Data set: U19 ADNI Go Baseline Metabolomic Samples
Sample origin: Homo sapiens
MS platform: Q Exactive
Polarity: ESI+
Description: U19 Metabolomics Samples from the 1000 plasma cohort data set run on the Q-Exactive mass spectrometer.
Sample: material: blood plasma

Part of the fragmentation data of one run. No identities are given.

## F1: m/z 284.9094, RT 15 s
strong (>30%): 169.986
medium (5-30%): 226.045 82.945 80.948
weak (<5%): 242.132 197.963 191.077 183.059 166.963 165.991 163.975 152.057 148.964 96.922 90.977

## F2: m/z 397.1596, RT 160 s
strong (>30%): 397.159
weak (<5%): 361.183 320.987 275.168 269.097 243.875 106.849 90.864 88.899 82.957 80.948 77.083 62.956

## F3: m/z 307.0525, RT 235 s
strong (>30%): 307.052
medium (5-30%): 263.063 90.977 80.948
weak (<5%): 287.913 241.862 138.172 111.969 105.945 53.065

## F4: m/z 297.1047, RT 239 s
strong (>30%): 297.105
medium (5-30%): 275.875 243.901 232.928 211.978 92.083 91.055 90.977 82.946 80.949 69.071 61.026

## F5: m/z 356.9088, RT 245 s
strong (>30%): 220.934 90.977
medium (5-30%): 288.922 164.921
weak (<5%): 264.909 218.883 209.806 177.105 96.922 91.889 61.040

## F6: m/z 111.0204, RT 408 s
strong (>30%): 98.008 97.010 89.002 88.005 87.004
medium (5-30%): 96.010 83.061 72.938 70.066 70.029 69.045 68.050
weak (<5%): 97.101 72.077 53.072

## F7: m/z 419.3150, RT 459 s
strong (>30%): 149.023 85.102 71.086 57.071
medium (5-30%): 150.027
weak (<5%): 167.034 86.105 72.089

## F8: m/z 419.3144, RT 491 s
strong (>30%): 149.023 85.102 71.086 57.071
medium (5-30%): 150.027
weak (<5%): 409.488 372.232 207.806 156.055 151.997 126.067 112.088 86.105 77.088 59.923 58.957 58.074

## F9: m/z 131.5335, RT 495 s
strong (>30%): 115.964 97.010 89.002 88.005
medium (5-30%): 117.960 100.014 98.008
weak (<5%): 121.966 116.972 112.018 111.020 106.015 101.012 90.977 78.999 62.930

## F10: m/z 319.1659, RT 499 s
strong (>30%): 319.166
medium (5-30%): 274.854 272.855 256.844 254.843 90.977
weak (<5%): 296.907 278.895 273.890 272.893 268.979 255.881 249.879 244.860 234.859 226.849 216.849 213.114 198.854 156.010 153.839 146.939

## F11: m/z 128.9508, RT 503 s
strong (>30%): 113.964 87.004
medium (5-30%): 111.968 96.010 86.007 77.999

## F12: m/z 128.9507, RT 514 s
strong (>30%): 113.964 87.004
medium (5-30%): 96.010 86.007 77.999
weak (<5%): 111.968
